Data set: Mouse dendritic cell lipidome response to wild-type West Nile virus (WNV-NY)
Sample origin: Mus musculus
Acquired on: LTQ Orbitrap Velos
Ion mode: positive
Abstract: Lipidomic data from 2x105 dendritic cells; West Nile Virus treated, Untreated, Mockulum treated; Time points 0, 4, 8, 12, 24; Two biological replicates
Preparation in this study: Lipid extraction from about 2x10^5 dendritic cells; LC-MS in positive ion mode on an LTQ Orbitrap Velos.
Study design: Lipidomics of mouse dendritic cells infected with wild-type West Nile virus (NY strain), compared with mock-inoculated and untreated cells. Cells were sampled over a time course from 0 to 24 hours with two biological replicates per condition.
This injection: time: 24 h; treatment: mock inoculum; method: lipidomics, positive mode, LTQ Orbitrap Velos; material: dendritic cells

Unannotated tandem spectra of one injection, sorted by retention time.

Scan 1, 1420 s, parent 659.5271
135.024	15
155.009	40
170.154	8
171.140	10
172.084	100
177.145	8
188.171	26
226.211	7
312.290	10
346.293	8
385.392	6
398.688	7
500.477	9
504.286	15
631.789	7
641.732	19
642.630	42
651.278	17

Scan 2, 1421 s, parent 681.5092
195.021	49
276.274	25
329.358	23
352.264	42
467.480	14
478.806	23
487.391	13
605.536	17
619.428	18
622.441	34
623.313	27
625.333	42
636.503	17
644.060	33
663.592	100
664.334	16
669.902	20
670.622	27

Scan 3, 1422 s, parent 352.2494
164.186	5
165.067	24
166.058	4
193.149	20
194.114	40
210.209	7
238.168	9
277.198	2
278.317	2
280.250	6
289.218	5
292.326	6
293.303	3
306.340	27
317.304	19
334.323	57
335.298	100
335.981	4

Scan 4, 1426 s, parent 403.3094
171.147	21
193.244	16
206.972	10
209.936	8
253.048	8
255.183	12
321.268	7
326.313	10
329.222	9
343.319	18
347.372	20
357.123	21
358.347	11
367.325	16
371.272	13
373.912	7
375.274	11
385.358	100

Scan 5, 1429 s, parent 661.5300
136.168	19
172.212	74
173.137	45
189.237	28
347.345	24
492.349	22
531.547	33
573.425	21
577.350	19
601.443	29
602.333	22
605.502	26
617.556	20
627.374	21
630.631	25
643.410	84
644.438	100
652.644	24

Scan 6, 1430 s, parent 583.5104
171.075	3
283.292	3
296.849	3
455.299	6
471.198	5
477.386	2
499.494	4
521.314	4
525.283	12
526.271	12
527.204	100
528.263	16
538.031	4
541.198	4
552.101	4
561.865	4
565.388	14
566.397	18

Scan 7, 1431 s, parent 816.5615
195.121	17
255.207	19
349.201	12
433.378	16
459.692	17
574.682	17
645.950	13
671.452	12
709.496	12
749.513	19
772.519	21
774.440	12
781.679	12
792.202	14
793.801	19
798.426	55
799.623	100
800.537	12

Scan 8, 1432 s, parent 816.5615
195.047	34
196.022	35
375.282	28
486.994	19
491.437	13
505.472	25
631.663	16
639.265	32
658.457	20
699.882	14
721.796	25
732.111	15
758.587	17
760.395	19
787.239	17
798.272	27
799.265	100
799.967	31

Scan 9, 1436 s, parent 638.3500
239.050	1
337.027	3
338.030	2
393.089	9
394.093	7
470.128	1
525.185	9
526.188	27
581.248	13
582.251	100

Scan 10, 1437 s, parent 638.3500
353.190	1
525.303	1
526.217	3
527.330	4
581.382	17
582.317	100
583.300	59
584.097	1
620.555	2
621.396	14

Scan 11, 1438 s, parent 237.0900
95.087	2
97.066	1
97.102	2
109.102	2
111.082	1
111.118	1
116.969	100
121.103	1
123.118	1
125.098	1
134.980	13
135.118	2
137.134	1
149.134	1
152.991	4
195.038	83
219.213	6
237.086	5

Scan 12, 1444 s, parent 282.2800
95.052	2
123.139	2
135.141	2
142.142	2
149.165	4
151.200	3
156.107	2
163.173	3
165.194	3
170.208	3
177.162	3
184.125	3
198.144	4
212.192	4
226.257	3
247.232	54
264.248	3
265.257	100

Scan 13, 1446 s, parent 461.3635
283.265	40
299.358	9
307.180	10
389.457	10
395.787	10
397.794	13
401.330	17
405.243	36
416.297	10
425.273	18
426.483	11
429.492	16
433.259	83
439.883	10
443.382	100
444.472	70
445.339	12
453.045	58

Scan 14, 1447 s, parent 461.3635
280.302	11
283.303	61
289.232	9
299.311	11
320.126	9
370.871	10
377.029	13
387.392	10
401.311	21
405.223	44
416.371	19
425.374	14
429.510	18
433.118	75
434.041	19
443.340	100
444.424	57
452.943	48

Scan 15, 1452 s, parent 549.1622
116.936	100
271.038	2
279.158	2
313.270	2
342.952	1
357.276	2
433.302	6
443.287	7
469.271	3
477.356	3
491.363	14
493.216	12
504.507	2
510.825	2
513.307	4
531.510	7
532.416	6
533.671	2

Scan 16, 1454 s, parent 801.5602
203.109	5
219.117	100
220.002	2
504.167	1
530.618	1
560.277	3
616.166	2
640.270	2
672.510	1
727.943	6
728.610	4
743.486	1
766.637	1
781.961	1
782.888	2
783.963	19
784.564	19
792.206	1

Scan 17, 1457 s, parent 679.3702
220.107	20
223.053	12
359.224	15
369.146	14
382.226	13
487.530	24
566.997	12
607.493	16
612.980	16
621.499	14
623.401	15
636.016	12
642.472	16
643.508	20
647.364	17
661.745	56
662.559	100
670.064	18

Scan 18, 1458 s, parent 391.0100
117.011	48
147.022	21
165.033	6
226.989	2
244.999	12
306.956	3
311.047	1
324.967	5
361.003	18
391.014	100

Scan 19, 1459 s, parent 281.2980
128.117	3
149.140	1
157.163	2
165.139	2
166.185	2
171.163	2
179.066	2
180.223	3
184.215	2
185.193	4
199.214	2
211.216	2
225.193	2
245.208	5
246.200	41
246.862	2
263.235	14
264.273	100

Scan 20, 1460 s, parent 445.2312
109.042	33
131.027	1
143.087	1
149.038	4
155.004	8
161.098	7
175.090	20
193.101	2
207.059	1
215.085	1
225.070	26
233.111	2
239.062	43
251.122	1
281.133	4
289.175	1
337.196	9
445.231	100

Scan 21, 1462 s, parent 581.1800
117.011	100
118.014	26
119.015	10
147.022	3
147.118	3
223.054	1
239.049	2
279.117	3
280.120	2
281.123	2
337.027	11
393.090	18
433.158	1
434.159	2
435.163	6
469.122	7
525.185	37
551.168	14

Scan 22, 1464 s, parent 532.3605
319.112	2
375.175	96
431.238	100
487.301	43
532.360	8

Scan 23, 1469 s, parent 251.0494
99.050	3
113.134	5
117.131	13
123.122	3
137.140	5
149.134	7
151.133	4
167.155	5
169.208	3
175.014	35
191.137	7
193.247	6
195.234	6
209.077	4
215.218	7
223.115	5
232.057	4
233.173	100

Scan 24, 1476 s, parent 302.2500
149.088	6
169.107	6
170.182	8
195.246	10
205.213	8
216.258	7
224.160	6
239.117	11
240.271	36
241.226	16
242.148	7
255.275	6
257.324	6
260.187	7
267.293	13
283.329	8
284.298	100
285.306	56

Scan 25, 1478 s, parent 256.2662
81.109	4
88.117	21
136.148	9
137.124	4
144.149	15
157.124	5
158.024	6
171.152	4
178.191	9
186.124	8
195.144	4
199.195	8
202.260	13
214.165	7
220.182	58
224.254	24
238.282	100
239.178	58

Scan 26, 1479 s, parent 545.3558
345.355	5
386.924	9
398.335	10
424.221	12
463.411	6
471.216	8
482.453	13
485.343	15
486.314	25
489.213	18
491.491	5
499.547	25
500.337	100
501.212	7
527.434	38
528.489	19
533.655	9
536.602	6

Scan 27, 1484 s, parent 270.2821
111.133	2
158.097	100
192.113	1
210.173	5
213.244	5
214.231	2
220.216	3
225.158	1
227.123	4
228.235	1
233.240	1
234.148	2
235.254	2
238.235	5
242.233	2
251.230	2
252.284	14
253.238	3

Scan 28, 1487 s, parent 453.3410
149.020	6
193.103	5
205.166	10
223.082	22
229.039	7
247.052	6
255.209	10
259.018	6
371.177	12
389.166	18
397.040	67
398.120	9
407.319	79
408.379	12
409.337	20
417.172	7
435.289	100
436.390	13

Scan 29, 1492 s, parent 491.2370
165.032	5
183.044	1
215.085	4
229.004	2
271.148	38
284.296	1
327.212	3
379.110	6
409.256	1
417.161	2
435.173	100
473.226	2
491.236	71

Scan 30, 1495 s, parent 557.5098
278.140	15
284.336	8
340.333	7
351.192	24
352.217	9
467.800	12
500.110	7
501.305	16
502.246	7
503.530	7
505.506	8
512.574	7
519.300	7
521.521	7
522.550	15
539.603	54
540.517	100
541.410	15

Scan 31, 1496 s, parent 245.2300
95.098	11
109.145	14
119.122	17
121.134	31
133.139	48
135.069	26
137.165	10
147.069	58
149.097	55
151.152	9
161.134	89
163.122	55
175.201	100
177.149	14
189.160	69
203.223	43
217.233	22
227.215	10

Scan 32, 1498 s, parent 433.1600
171.207	5
215.088	9
223.159	9
227.052	3
243.240	2
244.967	15
271.192	3
279.047	23
320.987	41
322.963	8
335.164	16
377.054	100
378.045	4
387.385	3
398.418	3
414.336	3
415.400	13
416.360	18

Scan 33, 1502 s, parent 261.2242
109.074	2
113.131	2
121.082	4
131.025	2
135.059	9
145.137	3
147.161	5
149.076	12
153.088	3
159.176	4
161.179	6
163.140	16
173.106	7
175.108	3
177.103	9
187.129	5
233.222	6
243.194	100

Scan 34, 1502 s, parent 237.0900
116.969	100
134.980	13
152.991	4
159.016	1
195.038	85
219.213	2
237.086	5

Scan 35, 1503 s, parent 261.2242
121.059	4
135.071	7
145.139	3
147.153	5
149.079	12
153.028	4
159.041	4
161.100	7
163.080	17
173.116	6
175.146	3
177.111	9
187.095	5
201.116	3
215.131	3
233.170	5
243.141	100
243.769	6

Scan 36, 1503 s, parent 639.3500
165.033	2
297.128	2
313.122	2
331.135	3
338.029	4
339.031	2
353.191	7
369.186	7
387.196	3
393.090	4
394.094	6
395.096	6
433.157	3
525.182	2
526.188	11
527.192	24
582.250	17
583.256	100

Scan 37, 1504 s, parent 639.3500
353.179	1
369.299	2
433.255	5
526.287	3
527.342	4
581.419	2
582.333	22
583.306	100
584.256	6
621.374	4
622.345	14
630.382	1

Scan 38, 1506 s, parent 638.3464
337.027	4
338.030	2
393.089	9
394.093	6
469.124	1
470.127	2
525.185	8
526.188	27
581.248	14
582.251	100

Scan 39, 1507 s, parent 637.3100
337.027	2
393.090	7
469.121	1
525.185	21
581.249	100
637.312	32

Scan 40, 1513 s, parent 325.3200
109.111	9
137.173	9
192.997	7
195.094	6
197.177	5
209.255	6
251.284	6
253.232	22
263.148	6
265.216	5
269.215	13
279.225	7
280.270	20
289.253	17
293.295	24
297.284	7
307.307	100
308.305	16

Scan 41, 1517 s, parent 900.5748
280.344	16
412.061	15
601.652	100
603.689	47
621.405	72
622.486	91
623.492	80
660.360	33
707.133	13
715.469	14
773.300	14
844.371	66
856.584	13
865.624	12
870.620	16
880.615	14
882.497	26
883.655	96

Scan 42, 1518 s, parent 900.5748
187.020	19
271.148	16
479.385	20
599.763	19
601.590	33
621.346	43
622.423	100
623.342	67
628.324	14
636.481	15
728.353	15
742.481	14
815.321	17
816.589	22
858.239	15
882.290	18
883.768	61
892.873	19

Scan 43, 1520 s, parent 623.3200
242.151	5
271.188	5
272.242	8
273.164	8
335.228	7
336.215	10
337.156	8
361.123	11
417.121	74
433.206	10
434.185	19
435.254	9
509.302	5
510.169	18
511.202	26
566.291	27
567.273	100
605.385	7

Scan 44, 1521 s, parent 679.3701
291.276	13
348.379	9
378.205	9
402.449	9
439.093	10
485.309	10
593.461	17
594.537	33
599.952	11
605.405	8
609.390	12
621.305	20
623.275	40
637.482	10
647.462	9
660.413	15
661.507	48
662.507	100

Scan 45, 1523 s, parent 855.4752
339.977	3
481.999	8
599.398	1
614.155	17
669.445	7
670.244	78
724.661	4
726.262	100
727.256	1
782.264	2
837.807	1
838.934	3

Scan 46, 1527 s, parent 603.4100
283.247	14
284.267	3
295.953	2
321.868	2
349.051	2
365.274	3
385.274	4
428.522	2
505.864	2
540.446	2
543.410	2
545.346	100
567.221	2
568.607	5
572.582	1
585.148	7
586.625	2
591.834	2

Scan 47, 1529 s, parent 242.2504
102.136	47
128.079	6
135.143	16
158.182	7
178.195	10
182.122	24
191.119	6
224.252	100

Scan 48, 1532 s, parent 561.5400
263.255	12
267.305	10
280.311	47
281.254	16
283.038	8
292.315	100
333.327	12
497.834	11
498.509	16
501.522	15
503.270	24
505.307	19
518.437	7
526.656	21
529.427	11
543.407	64
544.498	77
548.350	8

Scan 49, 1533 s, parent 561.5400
280.241	79
281.352	28
282.301	25
292.269	100
418.445	8
432.433	9
443.353	10
477.128	9
489.432	10
501.409	17
502.231	10
503.450	9
525.318	15
526.471	10
529.561	8
543.395	60
544.502	58
561.537	87

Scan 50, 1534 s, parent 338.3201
142.129	3
170.135	4
221.121	4
226.150	8
240.084	9
254.252	7
265.240	8
267.196	8
279.248	6
281.208	14
282.258	47
283.324	4
302.329	8
303.346	39
306.280	5
309.759	5
320.318	38
321.274	100

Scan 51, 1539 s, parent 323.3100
95.086	100
97.102	44
107.086	28
109.102	97
111.119	33
121.103	44
123.118	88
135.118	48
137.134	49
149.134	39
162.141	28
167.995	28
249.225	33
256.711	31
267.189	30
305.284	49
310.337	28
318.875	35

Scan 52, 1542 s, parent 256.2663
83.104	28
96.099	11
102.129	43
112.069	13
113.124	11
116.151	28
121.158	10
123.166	27
152.168	11
165.196	25
178.089	10
202.230	29
206.191	16
214.251	33
220.253	21
223.277	10
238.288	100
239.273	32

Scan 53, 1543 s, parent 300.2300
127.117	7
143.037	16
156.170	8
159.993	28
161.016	15
183.175	9
184.098	11
212.258	15
216.210	17
222.149	16
229.093	9
244.270	24
257.268	10
268.339	22
279.182	10
281.217	13
282.221	100
283.184	89

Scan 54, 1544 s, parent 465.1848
146.998	1
195.049	1
213.032	25
233.243	1
259.011	100
409.178	30
437.339	1
447.323	3

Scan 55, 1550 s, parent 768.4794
336.328	6
375.329	4
376.271	8
431.323	14
432.158	26
433.276	19
487.336	43
488.298	100
489.340	76
495.699	5
523.569	10
537.568	4
583.222	10
627.463	18
639.302	40
696.555	9
750.502	5
751.600	8

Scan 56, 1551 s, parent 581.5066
91.055	2
133.103	2
141.071	2
146.074	5
147.118	27
161.134	3
163.016	3
189.165	3
227.050	4
239.049	17
283.112	2
295.112	6
313.123	3
337.026	100
393.090	80
413.057	4
469.122	31
525.184	67

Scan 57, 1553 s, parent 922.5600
281.120	4
287.960	6
324.166	40
423.883	5
488.237	7
503.361	2
506.152	100
507.099	5
552.153	9
614.197	2
643.391	11
666.349	2
819.376	2
834.272	2
860.405	2
886.370	2
887.820	3
904.762	5

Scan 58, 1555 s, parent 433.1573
159.126	2
187.115	2
189.241	1
193.120	1
197.124	1
205.053	1
215.140	10
223.103	10
227.016	2
244.994	13
271.239	3
279.105	33
279.939	1
321.040	34
335.182	28
376.180	1
377.132	100
377.967	2

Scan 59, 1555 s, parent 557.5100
191.125	13
214.023	12
243.241	37
261.251	23
278.231	100
280.251	25
283.291	14
413.506	14
417.995	44
433.323	14
443.446	14
470.099	16
501.332	36
514.454	22
523.673	11
539.611	48
540.469	67
548.497	12

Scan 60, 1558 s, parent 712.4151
165.064	1
245.241	6
263.236	14
280.184	42
311.183	2
377.201	2
421.411	1
432.112	5
433.135	100
434.229	3
435.152	1
572.606	3
656.528	2
675.238	2
676.316	2
694.477	3
695.389	34
703.590	2

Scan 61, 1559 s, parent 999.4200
455.107	98
455.968	1
511.139	66
511.789	2
886.543	2
887.287	21
941.514	1
943.250	100
944.114	2

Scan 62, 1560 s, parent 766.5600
319.112	10
333.188	2
334.193	1
351.202	1
352.205	1
375.175	100
431.238	33
487.301	4

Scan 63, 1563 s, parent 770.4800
337.375	26
338.221	98
431.285	25
433.314	25
489.372	95
490.298	100
491.290	76
577.289	19
629.567	45
630.467	31
639.564	37
706.891	20
710.423	20
714.205	47
728.266	19
734.499	31
752.360	80
762.139	30

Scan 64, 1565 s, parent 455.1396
129.037	10
136.985	5
185.165	7
213.056	9
227.079	15
315.296	18
339.927	5
357.059	5
365.391	6
367.210	5
375.224	100
381.364	7
383.355	9
391.280	12
399.197	33
436.364	6
437.479	21
438.291	22

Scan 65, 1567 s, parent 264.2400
109.076	8
121.113	4
123.161	8
124.127	7
135.071	6
137.089	6
149.153	7
150.155	8
151.138	5
152.126	6
162.086	4
163.204	7
164.181	5
165.127	7
166.136	7
176.089	5
245.196	22
246.221	100

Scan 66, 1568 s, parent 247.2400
122.063	22
133.123	20
135.132	19
136.117	34
138.145	18
148.118	58
149.038	28
150.138	36
161.208	27
162.112	76
163.131	51
164.117	37
175.100	40
176.109	100
177.099	41
190.090	67
191.146	36
204.197	18

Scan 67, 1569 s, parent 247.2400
121.118	29
122.128	29
135.174	28
147.113	29
148.171	49
149.058	36
150.036	42
161.136	35
162.121	92
163.161	39
164.131	52
175.127	28
176.195	100
177.207	38
190.216	69
191.235	39
204.234	34
218.238	33

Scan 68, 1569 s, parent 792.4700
302.222	71
303.227	77
304.230	30
455.219	12
456.213	7
457.236	7
493.514	4
511.239	50
512.235	100
513.239	94
521.563	25
548.479	5
549.575	6
651.629	25
653.818	5
760.807	5
774.385	9
775.417	7

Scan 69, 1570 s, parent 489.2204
117.011	7
130.003	1
147.022	11
165.033	5
175.018	2
241.069	1
280.261	2
321.031	50
347.085	2
366.425	1
369.185	1
377.095	98
403.145	3
433.158	47
472.997	1
489.221	100

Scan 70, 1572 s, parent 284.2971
130.169	6
137.154	4
139.100	4
158.196	5
166.187	5
172.116	5
183.224	5
186.165	7
191.180	4
213.143	6
228.265	4
246.186	6
247.278	19
248.213	35
249.158	28
265.295	4
266.213	92
267.233	100

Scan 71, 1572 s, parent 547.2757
285.303	8
319.239	6
341.737	7
357.249	6
396.349	11
399.425	6
407.353	22
408.013	16
419.284	8
477.040	7
483.130	11
487.323	12
491.306	39
503.359	14
511.449	17
524.533	7
529.552	100
530.533	30

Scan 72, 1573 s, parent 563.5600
245.238	7
251.269	3
263.244	17
264.308	4
280.157	100
281.330	9
282.303	9
283.315	10
284.278	36
313.096	2
423.853	10
475.124	2
503.375	4
507.263	3
527.338	13
528.302	2
545.428	10
546.581	5

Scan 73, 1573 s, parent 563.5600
219.130	3
245.229	10
263.252	15
280.251	100
281.263	13
282.299	11
283.300	7
284.336	31
423.815	3
451.287	3
491.078	3
507.148	3
527.308	6
544.987	3
545.682	6
546.569	7
552.544	3
556.955	3

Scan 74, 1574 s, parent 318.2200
135.152	7
157.108	8
163.120	6
193.203	12
194.185	5
201.174	8
207.137	8
220.106	6
232.255	5
248.127	7
258.057	12
259.288	6
262.174	17
273.219	6
283.303	27
300.208	63
301.180	100
315.105	7
